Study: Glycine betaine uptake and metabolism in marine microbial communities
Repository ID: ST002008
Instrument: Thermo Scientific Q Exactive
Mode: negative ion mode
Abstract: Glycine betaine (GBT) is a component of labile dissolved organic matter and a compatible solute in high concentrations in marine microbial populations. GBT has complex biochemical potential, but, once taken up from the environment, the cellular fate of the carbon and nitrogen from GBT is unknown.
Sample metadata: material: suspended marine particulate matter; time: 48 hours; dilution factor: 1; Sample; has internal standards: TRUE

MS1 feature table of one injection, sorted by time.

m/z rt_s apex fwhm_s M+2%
122.0318 653 1.6e5 14 -
60.9736 654 2.1e5 9 -
227.8907 654 2.1e5 54 -
102.0548 654 2.0e5 32 -
172.9761 654 1.6e5 31 -
215.0739 655 2.7e5 16 -
164.0344 655 1.6e5 33 -
404.5587 655 1.3e5 7 -
560.8756 655 1.2e5 7 -
180.9573 657 2.9e5 31 -
237.1242 657 2.3e5 34 -
222.9146 657 1.8e5 17 -
112.9981 657 1.3e5 14 -
85.0283 657 1.3e5 23 -
78.9176 658 1.6e5 19 -
101.0232 659 1.6e5 20 -
60.8695 660 8.0e5 15 -
337.9062 661 6.1e5 146 -
61.0263 661 2.2e5 8 -
88.0028 661 1.4e5 13 -
114.0185 662 2.3e5 24 -
87.0188 663 1.7e5 14 -
173.0458 664 1.1e5 7 -
136.0505 665 6.6e5 7 -
111.0552 665 3.5e5 11 -
90.0085 665 3.3e5 7 -
121.0396 665 1.7e5 7 -
60.9795 666 2.4e5 12 -
129.0911 666 2.0e5 8 -
88.0391 666 1.4e5 19 -
116.9333 666 1.1e5 6 -
162.9592 667 1.2e5 15 -
128.0342 667 1.3e5 13 -
289.0542 669 3.7e5 10 -
60.9572 670 2.7e5 6 -
91.0580 671 2.9e5 16 -
135.9441 671 1.5e5 4 -
148.0506 674 9.3e5 11 -
105.0446 674 9.2e5 4 -
118.0399 674 9.0e5 5 -
134.0350 674 8.7e5 11 -
121.0508 674 8.6e5 6 -
136.0506 674 8.5e5 10 -
92.0242 674 8.4e5 9 -
122.0349 674 8.0e5 5 -
157.0511 674 8.0e5 4 -
163.0616 674 7.9e5 14 -
171.0667 674 7.3e5 6 -
159.0667 674 6.9e5 11 -
133.0509 674 6.9e5 5 -
90.0085 674 6.8e5 11 -
123.0553 674 5.7e5 5 -
186.0779 674 5.0e5 6 -
147.0666 674 4.9e5 14 -
175.0617 674 4.9e5 5 -
162.0664 674 4.9e5 6 -
93.0082 674 4.1e5 13 -
198.0780 674 3.9e5 13 -
110.0348 674 3.7e5 11 -
111.0552 674 3.4e5 15 -
124.0505 674 3.3e5 11 -
138.0662 674 3.2e5 11 -
95.0239 674 3.1e5 27 -
146.0714 674 3.1e5 7 -
187.0618 674 3.0e5 7 -
97.0395 674 2.9e5 12 -
190.0727 674 2.8e5 11 -
149.0459 674 2.7e5 19 -
210.0781 674 2.7e5 10 -
177.0774 674 2.7e5 8 -
172.0621 674 2.6e5 20 -
173.0457 674 2.5e5 25 -
134.0714 674 2.4e5 7 -
173.0824 674 2.4e5 22 -
216.0888 674 2.4e5 5 -
184.0621 674 2.3e5 9 -
228.0890 674 2.2e5 9 -
76.0028 674 2.0e5 6 -
63.9994 674 1.8e5 6 -
92.0494 674 1.7e5 27 -
165.0773 674 1.4e5 9 -
225.0891 674 1.3e5 7 -
72.9919 674 1.2e5 7 -
177.0407 674 1.1e5 7 -
101.0232 674 1.0e5 6 -
339.9042 675 3.4e5 18 -
61.0270 675 3.0e5 22 -
348.8696 675 1.0e5 9 -
155.0584 676 6.5e5 18 -
66.0085 676 4.2e5 9 -
61.0358 676 3.6e5 30 -
108.0191 676 2.4e5 11 -
65.9972 676 2.2e5 7 -
312.1302 676 1.8e5 12 -
243.0994 676 1.3e5 13 -
108.0555 676 1.2e5 6 -
100.0392 676 1.2e5 15 -
103.9978 677 1.6e5 71 -
80.9156 677 1.3e5 28 -
202.0730 678 2.5e5 14 -
96.0556 678 1.5e5 8 -
191.0564 678 1.5e5 9 -
162.0776 678 9.6e4 7 -
284.2679 679 1.1e5 10 -
280.9055 679 8.8e4 9 -
181.0137 680 1.4e5 7 -
61.0045 682 2.6e5 20 -
61.0368 682 2.0e5 8 -
115.0389 682 1.9e5 19 -
63.9994 682 1.7e5 12 -
141.0003 682 1.5e5 23 -
128.0342 682 8.4e4 6 -
60.9474 683 4.6e5 37 -
61.0358 683 3.3e5 13 -
61.0270 683 2.9e5 14 -
147.0290 683 1.8e5 32 -
238.9485 683 1.4e5 26 -
246.9299 684 1.7e5 37 -
60.9746 684 1.4e5 7 -
145.0609 686 3.3e5 9 -
131.0352 687 8.2e5 4 -
136.0506 687 7.8e5 4 -
148.0507 687 7.4e5 4 -
120.0556 687 6.6e5 4 -
159.0667 687 6.2e5 5 -
150.0663 687 5.9e5 4 -
82.0286 687 5.4e5 6 -
172.0622 687 3.5e5 3 -
121.0396 687 2.7e5 18 -
125.0345 687 2.6e5 6 -
148.9610 687 2.0e5 54 -
280.1038 687 1.8e5 10 -
101.0232 688 1.1e5 13 -
227.8861 689 2.0e5 13 -
135.9441 689 1.2e5 14 -
60.9572 690 3.1e5 10 -
76.9901 690 1.8e5 41 -
222.9147 690 1.7e5 17 -
118.0399 691 8.2e5 4 -
189.0775 691 4.1e5 5 -
144.0557 691 3.8e5 17 -
187.0618 691 2.4e5 21 -
137.0347 691 1.8e5 11 -
172.9761 693 1.8e5 14 -
188.0561 693 1.3e5 5 -
60.8695 694 7.5e5 7 -
293.1763 696 9.2e4 8 -
171.0057 697 2.0e5 13 -
318.0961 697 1.9e5 13 -
128.0342 697 7.5e4 6 -
60.9805 700 5.5e5 10 -
66.0085 701 4.3e5 24 -
100.9844 701 3.5e5 249 -
108.0192 701 2.8e5 12 -
149.0459 701 1.9e5 11 -
160.0508 701 1.8e5 25 -
125.0346 701 1.5e5 10 -
61.0092 702 1.9e5 16 -
166.0283 702 1.8e5 10 -
441.1250 703 1.9e5 10 -
214.0804 703 1.9e5 12 -
88.0028 703 1.4e5 29 -
105.9347 703 1.0e5 9 -
101.0232 704 1.4e5 7 -
139.0313 704 1.2e5 7 -
190.0729 704 9.9e4 11 -
120.0191 704 7.1e4 9 -
346.0558 705 2.1e5 15 -
100.0392 705 1.8e5 15 -
100.0029 705 1.5e5 14 -
560.8761 705 1.1e5 11 -
227.8868 708 2.1e5 10 -
63.9994 708 1.6e5 22 -
96.0556 710 1.4e5 18 -
80.9156 712 1.2e5 10 -
416.1449 712 5.5e5 9 -
128.0342 712 4.9e5 13 -
114.9351 712 2.5e5 21 -
375.1186 712 1.2e5 9 -
96.9589 712 9.5e4 7 -
102.0548 713 5.4e5 10 -
352.1461 713 5.4e5 13 -
341.1091 713 3.6e5 12 -
211.0372 713 2.6e5 9 -
500.2025 714 2.9e5 7 -
138.0662 714 2.5e5 10 -
186.0252 714 2.5e5 13 -
114.0185 714 2.2e5 19 -
375.1313 714 2.2e5 17 -
97.0394 714 2.0e5 12 -
172.0621 714 1.9e5 17 -
108.0191 714 1.8e5 9 -
85.0283 714 1.6e5 42 -
134.0714 714 1.4e5 17 -
107.0370 714 1.3e5 8 -
226.0180 714 1.3e5 15 -
147.0420 714 1.1e5 6 -
137.0347 714 1.0e5 15 -
389.1262 715 2.1e5 10 -
171.1383 715 1.7e5 27 -
